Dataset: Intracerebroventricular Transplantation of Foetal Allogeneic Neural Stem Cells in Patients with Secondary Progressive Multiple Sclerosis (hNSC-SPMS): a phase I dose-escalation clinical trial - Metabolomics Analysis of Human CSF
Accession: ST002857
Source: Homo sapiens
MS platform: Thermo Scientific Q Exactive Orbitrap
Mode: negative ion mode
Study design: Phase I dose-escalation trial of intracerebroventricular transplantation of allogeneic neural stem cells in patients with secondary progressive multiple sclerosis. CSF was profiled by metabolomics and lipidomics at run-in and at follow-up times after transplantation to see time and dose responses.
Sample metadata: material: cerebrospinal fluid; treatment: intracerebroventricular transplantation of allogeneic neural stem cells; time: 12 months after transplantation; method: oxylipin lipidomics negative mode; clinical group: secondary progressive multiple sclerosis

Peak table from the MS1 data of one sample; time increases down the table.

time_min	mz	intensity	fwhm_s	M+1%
1.36	233.9467	4.2e4	64	-
1.36	169.0862	2.2e4	6	-
1.36	661.9983	2.0e4	12	-
1.37	236.1405	4.8e4	67	-
1.37	184.0973	3.1e4	66	-
1.38	136.8932	3.4e4	2	-
1.38	216.9670	2.0e4	4	-
1.39	139.0867	2.9e4	64	-
1.39	209.1292	2.7e4	79	-
1.39	134.9869	2.2e4	17	-
1.39	155.0817	1.4e5	71	-
1.39	327.9743	2.1e4	9	-
1.39	125.8985	2.0e4	4	-
1.40	207.9308	1.6e5	60	-
1.40	193.9262	8.9e4	96	-
1.40	303.9890	5.3e4	37	-
1.40	201.1129	2.7e4	34	-
1.40	198.9360	2.6e4	20	-
1.40	229.8742	2.2e4	11	-
1.40	225.0013	2.0e4	9	-
1.41	124.0393	6.3e4	68	-
1.41	183.1133	6.0e4	68	-
1.41	206.9723	4.7e4	68	-
1.41	132.0656	2.8e4	37	-
1.41	187.9412	2.5e4	15	-
1.41	199.1084	2.4e4	17	-
1.41	239.1402	2.1e4	14	-
1.42	146.0814	3.8e4	56	-
1.42	136.8935	3.5e4	12	-
1.42	596.0107	2.6e4	15	-
1.42	584.1389	2.2e4	12	-
1.42	246.1250	2.1e4	8	-
1.43	178.9771	1.8e5	68	-
1.43	152.9776	5.5e4	70	-
1.43	197.9019	3.3e4	32	-
1.43	123.9453	2.9e4	51	-
1.43	587.9790	2.9e4	15	-
1.43	156.0769	2.5e4	41	-
1.43	155.8925	2.5e4	42	-
1.43	266.1514	2.4e4	12	-
1.44	152.0820	4.2e4	67	-
1.44	189.0075	3.4e4	26	-
1.44	207.1136	3.2e4	69	-
1.44	136.0394	2.8e4	88	-
1.45	234.1248	4.0e4	65	-
1.45	309.8568	2.1e4	8	-
1.45	108.0442	6.4e4	71	-
1.46	182.0817	4.2e4	86	-
1.46	291.8847	3.7e4	18	-
1.46	146.0238	3.2e4	11	-
1.47	169.0975	6.9e4	80	-
1.47	204.0888	2.1e4	5	-
1.47	207.1247	2.1e4	15	-
1.47	293.8825	2.0e4	5	-
1.48	329.8591	2.6e4	8	-
1.48	345.9405	2.3e4	4	-
1.48	190.9492	2.3e4	14	-
1.49	347.9199	2.8e4	6	-
1.49	252.1356	2.7e4	38	-
1.49	218.1044	2.1e4	12	-
1.49	300.9998	6.4e4	6	-
1.49	301.9141	5.9e4	7	-
1.49	315.9490	5.6e4	5	-
1.49	479.9706	5.4e4	5	-
1.49	403.9724	4.6e4	6	-
1.49	328.9952	3.6e4	6	-
1.49	337.8910	2.3e4	5	-
1.49	447.9178	2.3e4	4	-
1.49	263.1517	2.2e4	14	-
1.49	303.9114	2.2e4	4	-
1.49	310.9313	2.1e4	15	-
1.49	275.0010	2.1e4	4	-
1.49	423.9334	2.0e4	8	-
1.50	213.0254	2.4e5	6	-
1.50	411.9591	2.1e5	6	18
1.50	311.9430	1.7e5	7	-
1.50	167.0194	1.2e5	6	-
1.50	312.9511	1.2e5	6	-
1.50	355.9692	5.9e4	6	-
1.50	302.9958	5.7e4	6	-
1.50	255.9529	4.2e4	6	-
1.50	469.9413	2.6e4	3	-
1.50	357.9658	2.4e4	3	-
1.50	180.9233	2.3e4	4	-
1.50	122.0600	2.2e4	30	-
1.50	407.9307	2.2e4	4	-
1.50	264.1356	2.1e4	6	-
1.50	214.0247	2.1e4	4	-
1.51	357.9486	7.8e4	7	-
1.51	327.8621	3.0e4	9	-
1.51	284.9557	2.4e4	5	-
1.51	329.9536	1.4e5	7	-
1.51	283.9481	3.8e4	6	-
1.51	114.0742	2.3e4	37	-
1.51	129.0295	2.1e4	6	-
1.53	140.0707	1.2e5	87	-
1.53	187.0970	1.2e5	8	-
1.53	143.0453	1.1e5	73	-
1.53	193.0977	4.3e4	68	-
1.53	143.0816	3.7e4	57	-
1.53	209.0790	2.3e4	4	-
1.53	175.9588	2.1e4	33	-
1.54	328.9042	2.2e4	9	-
1.54	369.9607	2.0e4	3	-
1.55	154.0977	4.2e4	67	-
1.55	194.9238	3.2e4	82	-
1.55	152.0708	3.0e4	60	-
1.55	327.9742	2.6e4	6	-
1.56	198.9359	2.2e4	6	-
1.56	286.9698	2.2e4	3	-
1.56	166.0978	1.1e5	66	-
1.56	285.0654	2.2e4	5	-
1.58	116.0341	2.4e4	32	-
1.58	176.9978	2.2e4	6	-
1.58	245.9833	2.1e4	15	-
1.59	146.9377	1.4e5	66	-
1.59	197.0927	5.8e4	67	-
1.59	202.1081	2.9e4	66	-
1.59	187.9412	2.4e4	7	-
1.59	196.0723	2.4e4	20	-
1.59	135.0190	2.1e4	20	-
1.60	181.0976	7.5e4	75	-
1.60	154.0864	5.7e4	150	-
1.60	195.0771	3.5e4	66	-
1.60	136.8935	3.3e4	7	-
1.60	150.0551	3.1e4	72	-
1.60	140.0819	2.9e4	65	-
1.60	241.8922	2.5e4	18	-
1.60	162.8383	2.1e4	15	-
1.60	131.0703	1.2e5	38	-
1.60	208.1088	8.2e4	65	-
1.60	163.0869	7.3e4	71	-
1.61	167.0818	1.1e5	68	-
1.61	129.0658	4.4e4	57	-
1.61	138.0298	3.3e4	34	-
1.61	232.1092	3.1e4	62	-
1.61	197.9019	2.6e4	33	-
1.61	246.1250	2.5e4	13	-
1.61	239.1401	2.3e4	7	-
1.61	335.9607	2.2e4	4	-
1.62	223.1086	2.5e4	40	-
1.62	229.0688	2.3e4	8	-
1.62	196.8847	2.0e4	10	-
1.62	128.0706	3.2e4	74	-
1.63	126.0549	1.5e5	76	-
1.64	303.0839	2.0e4	4	-
1.64	152.9037	2.0e4	9	-
1.64	225.1243	3.2e4	53	-
1.64	307.8561	2.7e4	37	-
1.64	250.1562	2.3e4	10	-
1.65	150.0664	2.9e5	69	-
1.65	174.0666	7.8e4	65	-
1.65	189.0023	5.0e4	11	-
1.65	191.0821	3.9e4	63	-
1.65	224.1039	3.5e4	62	-
1.65	310.8545	3.2e4	45	-
1.65	104.0421	2.6e4	34	-
1.65	160.8412	2.3e4	18	-
1.66	138.0550	1.4e5	68	-
1.66	176.0823	1.1e5	68	-
1.66	153.0661	9.7e4	67	-
1.66	196.1087	6.8e4	62	-
1.66	220.1090	6.7e4	66	-
1.66	145.9298	5.9e4	49	-
1.66	172.0972	3.6e4	29	-
1.66	209.1041	3.5e4	60	-
1.66	154.0501	3.4e4	79	-
1.66	275.1516	2.8e4	54	-
1.66	274.1315	2.5e4	31	-
1.66	132.0444	2.3e4	66	-
1.66	165.0661	9.4e4	66	-
1.66	235.1201	5.1e4	65	-
1.67	196.8943	3.8e4	74	-
1.67	209.0929	3.2e4	66	-
1.67	137.0458	2.4e4	20	-
1.67	208.0725	2.3e4	9	-
1.67	226.1197	2.1e4	4	-
1.67	180.1136	2.1e4	36	-
1.68	194.0930	1.2e5	65	-
1.68	141.0660	9.5e4	68	-
1.68	168.1135	5.7e4	63	-
1.68	218.0934	4.1e4	58	-
1.68	222.0883	4.0e4	63	-
1.68	212.1039	3.2e4	59	-
1.68	141.0296	3.1e4	39	-
1.68	238.1198	2.9e4	46	-
1.68	195.0883	2.8e4	26	-
1.68	250.1199	2.4e4	20	-
1.68	173.0713	2.1e4	10	-
1.68	125.0709	2.0e5	66	-
1.68	206.0932	9.6e4	65	-
1.68	188.0098	8.2e4	11	-
1.68	183.0769	6.9e4	67	-
1.68	210.0882	4.1e4	59	-
1.68	185.0926	3.3e4	60	-
1.68	256.1305	2.4e4	26	-
1.68	266.1513	2.3e4	12	-
1.68	246.0999	2.2e4	10	-
1.68	328.9041	2.1e4	3	-
1.68	254.9266	2.1e4	4	-
